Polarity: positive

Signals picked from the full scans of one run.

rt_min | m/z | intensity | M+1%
3.27 | 727.207 | 7.8e1 | 31
3.30 | 359.232 | 1.5e2 | -
3.32 | 283.175 | 8.2e1 | -
3.33 | 265.157 | 9.2e1 | -
3.35 | 231.169 | 3.8e2 | -
3.46 | 693.080 | 8.1e1 | -
3.50 | 611.156 | 9.7e1 | -
3.51 | 158.963 | 9.7e1 | -
3.54 | 702.199 | 1.3e2 | -
3.54 | 342.175 | 6.2e1 | -
3.55 | 347.135 | 1.0e2 | -
3.55 | 117.092 | 7.1e1 | -
3.55 | 163.095 | 6.4e1 | -
3.56 | 438.191 | 2.5e2 | 30
3.59 | 693.078 | 4.3e2 | 29
3.59 | 580.134 | 9.2e1 | -
3.60 | 581.144 | 4.4e3 | 37
3.60 | 1161.297 | 1.2e2 | 73
3.63 | 438.194 | 2.5e2 | -
3.64 | 177.055 | 2.0e2 | -
3.65 | 727.197 | 8.4e1 | -
3.66 | 727.210 | 7.3e1 | -
3.67 | 293.121 | 6.6e1 | -
3.68 | 452.165 | 7.2e1 | -
3.70 | 401.163 | 7.5e1 | -
3.73 | 437.205 | 8.5e1 | -
3.76 | 245.188 | 6.7e1 | -
3.77 | 595.166 | 2.6e2 | -
3.77 | 408.186 | 1.1e2 | -
3.78 | 265.155 | 1.6e2 | -
3.79 | 582.153 | 4.5e3 | 34
3.79 | 1161.293 | 4.6e2 | 62
3.79 | 1742.437 | 3.3e2 | 51
3.79 | 613.143 | 2.4e2 | 27
3.79 | 580.139 | 2.4e2 | -
3.79 | 608.107 | 1.0e2 | 45
3.79 | 597.151 | 9.1e1 | 27
3.79 | 607.606 | 7.2e1 | -
3.80 | 563.139 | 1.8e2 | -
3.80 | 1214.208 | 1.2e2 | 110
3.80 | 584.336 | 7.5e1 | -
3.80 | 680.073 | 6.3e1 | -
3.81 | 579.134 | 2.1e2 | -
3.82 | 406.169 | 6.5e1 | -
3.85 | 408.180 | 1.7e2 | -
3.86 | 581.141 | 5.0e3 | -
3.86 | 634.060 | 7.3e1 | -
3.86 | 245.187 | 3.1e2 | 11
3.88 | 566.157 | 2.4e3 | 30
3.88 | 547.147 | 1.4e2 | -
3.89 | 233.085 | 1.2e2 | -
3.92 | 611.153 | 5.3e3 | -
3.92 | 612.165 | 2.0e3 | 29
3.92 | 610.154 | 1.3e2 | -
3.92 | 643.154 | 1.1e2 | -
3.92 | 665.079 | 8.8e1 | -
3.93 | 664.072 | 1.2e2 | -
3.97 | 727.206 | 3.9e2 | -
3.97 | 640.269 | 8.6e1 | -
3.97 | 757.214 | 6.8e1 | -
3.97 | 422.164 | 1.2e2 | -
3.99 | 595.167 | 2.8e2 | -
4.03 | 653.307 | 8.4e1 | 54
4.04 | 1182.217 | 1.5e2 | 97
4.05 | 565.113 | 6.9e3 | -
4.05 | 1129.301 | 6.7e2 | 54
4.05 | 1696.461 | 1.6e2 | 40
4.05 | 1975.522 | 1.0e2 | 181
4.05 | 1185.215 | 6.4e1 | -
4.06 | 567.156 | 2.2e3 | 20
4.06 | 1693.447 | 7.4e2 | 89
4.06 | 547.142 | 5.0e2 | 30
4.06 | 245.185 | 2.4e2 | -
4.06 | 566.676 | 2.2e2 | -
4.06 | 1747.370 | 9.2e1 | 64
4.08 | 956.126 | 1.2e2 | -
4.08 | 340.073 | 6.7e2 | 24
4.08 | 727.206 | 1.2e2 | 39
4.08 | 437.995 | 9.9e1 | -
4.08 | 1295.199 | 7.0e1 | -
4.10 | 611.163 | 1.9e2 | -
4.12 | 449.104 | 1.8e3 | 26
4.12 | 448.105 | 8.9e1 | -
4.12 | 151.041 | 8.0e1 | -
4.15 | 566.157 | 3.2e3 | 28
4.15 | 547.145 | 2.4e2 | 31
4.15 | 1129.303 | 1.8e2 | 57
4.15 | 592.108 | 7.0e1 | 59
4.16 | 1693.440 | 8.9e1 | -
4.16 | 618.068 | 8.5e1 | 60
4.16 | 1183.225 | 8.4e1 | -
4.19 | 181.051 | 8.0e1 | -
4.20 | 568.170 | 1.2e2 | -
4.21 | 596.168 | 8.0e2 | -
4.22 | 655.188 | 1.0e2 | -
4.24 | 610.269 | 6.6e1 | -
4.25 | 237.193 | 9.7e1 | -
4.25 | 339.077 | 7.9e1 | -
4.28 | 596.171 | 3.2e3 | 32
4.28 | 1242.237 | 1.1e2 | 88
4.29 | 433.116 | 2.5e2 | -
4.29 | 648.077 | 1.9e2 | -
4.29 | 617.152 | 6.4e1 | -
4.30 | 536.230 | 8.6e1 | -
4.34 | 480.221 | 1.2e3 | 33
4.35 | 535.146 | 6.9e1 | -
4.35 | 741.202 | 6.2e1 | -
4.38 | 179.072 | 9.5e1 | -
4.39 | 757.197 | 4.5e3 | 38
4.41 | 787.208 | 4.9e3 | 37
4.41 | 626.180 | 2.4e3 | 31
4.41 | 790.215 | 1.8e2 | -
4.42 | 678.086 | 1.2e2 | -
4.42 | 819.196 | 7.3e1 | -
4.43 | 482.238 | 8.2e2 | 33
4.44 | 537.152 | 1.0e2 | -
4.45 | 535.142 | 1.3e3 | -
4.46 | 480.221 | 1.0e3 | 26
4.48 | 611.159 | 6.5e1 | -
4.49 | 496.219 | 9.7e1 | -
4.49 | 579.178 | 7.1e1 | -
4.50 | 482.237 | 5.5e2 | -
4.51 | 801.220 | 8.1e1 | -
4.52 | 653.135 | 1.6e2 | 34
4.52 | 683.144 | 1.6e3 | 36
4.53 | 715.143 | 1.3e2 | 36
4.55 | 279.171 | 1.4e2 | 22
4.56 | 433.113 | 4.6e2 | -
4.57 | 757.187 | 9.5e1 | -
4.63 | 339.071 | 3.7e2 | -
4.64 | 520.196 | 1.7e2 | 35
4.65 | 503.189 | 1.2e3 | 33
4.65 | 341.139 | 3.1e2 | 26
4.65 | 323.131 | 2.1e2 | -
4.65 | 538.227 | 2.0e2 | 32
4.65 | 669.170 | 1.7e2 | -
4.66 | 311.130 | 2.8e2 | -
4.66 | 757.198 | 2.7e2 | 41
4.66 | 593.153 | 1.9e2 | 36
4.66 | 358.143 | 1.2e2 | -
4.67 | 787.209 | 1.2e2 | -
4.68 | 147.044 | 3.0e2 | -
4.68 | 165.056 | 8.0e1 | -
4.69 | 331.154 | 1.5e2 | -
4.71 | 463.124 | 5.2e2 | 27
4.73 | 449.111 | 2.1e2 | -
4.74 | 655.183 | 1.0e2 | -
4.75 | 339.078 | 1.6e2 | -
4.77 | 321.063 | 1.8e2 | -
4.77 | 344.258 | 6.5e1 | -
4.81 | 577.158 | 1.4e2 | -
4.83 | 375.007 | 7.2e1 | -
4.84 | 147.045 | 1.3e2 | -
4.85 | 802.228 | 3.8e3 | 33
4.85 | 805.215 | 1.2e2 | -
4.85 | 855.142 | 8.5e1 | -
4.85 | 741.201 | 5.3e3 | 38
4.85 | 177.057 | 8.9e1 | -
4.86 | 493.133 | 9.1e2 | 25
4.86 | 331.081 | 7.8e2 | -
4.86 | 332.089 | 1.7e2 | -
4.86 | 1542.417 | 6.7e1 | -
4.87 | 774.882 | 7.2e1 | 176
4.88 | 772.216 | 4.9e3 | 33
4.88 | 825.126 | 1.1e2 | -
4.90 | 385.133 | 1.3e2 | -
4.91 | 655.187 | 7.8e2 | 34
4.91 | 347.077 | 1.7e2 | -
4.94 | 207.066 | 1.0e2 | -
4.95 | 516.157 | 7.4e1 | -
4.96 | 567.169 | 9.2e1 | -
4.97 | 355.123 | 7.5e1 | -
4.98 | 672.192 | 7.3e1 | -
5.00 | 624.279 | 6.5e1 | -
5.03 | 639.190 | 1.8e3 | 33
5.03 | 569.318 | 1.6e2 | 70
5.08 | 509.128 | 1.2e2 | -
5.09 | 577.153 | 1.3e3 | 33
5.09 | 347.076 | 1.2e2 | -
5.12 | 625.176 | 5.5e2 | 34
5.12 | 741.200 | 7.8e2 | 40
5.12 | 552.257 | 9.1e1 | 30
5.13 | 569.187 | 1.3e2 | -
5.15 | 801.220 | 2.1e2 | 46
5.16 | 771.211 | 6.3e2 | 44
5.20 | 503.192 | 1.4e2 | -
5.23 | 354.095 | 7.7e1 | -
5.23 | 353.087 | 4.9e2 | 23
5.23 | 401.156 | 6.4e1 | -
5.25 | 859.187 | 1.1e3 | 43
5.25 | 891.193 | 7.4e1 | -
5.29 | 588.078 | 7.3e1 | -
5.29 | 493.116 | 4.3e3 | -
5.29 | 494.128 | 1.8e3 | -
5.29 | 985.257 | 1.5e3 | 54
5.29 | 495.138 | 5.3e2 | 21
5.29 | 829.176 | 1.4e2 | -
5.29 | 331.083 | 7.6e1 | -
5.30 | 1038.172 | 1.1e2 | 74
5.30 | 492.126 | 1.1e2 | -
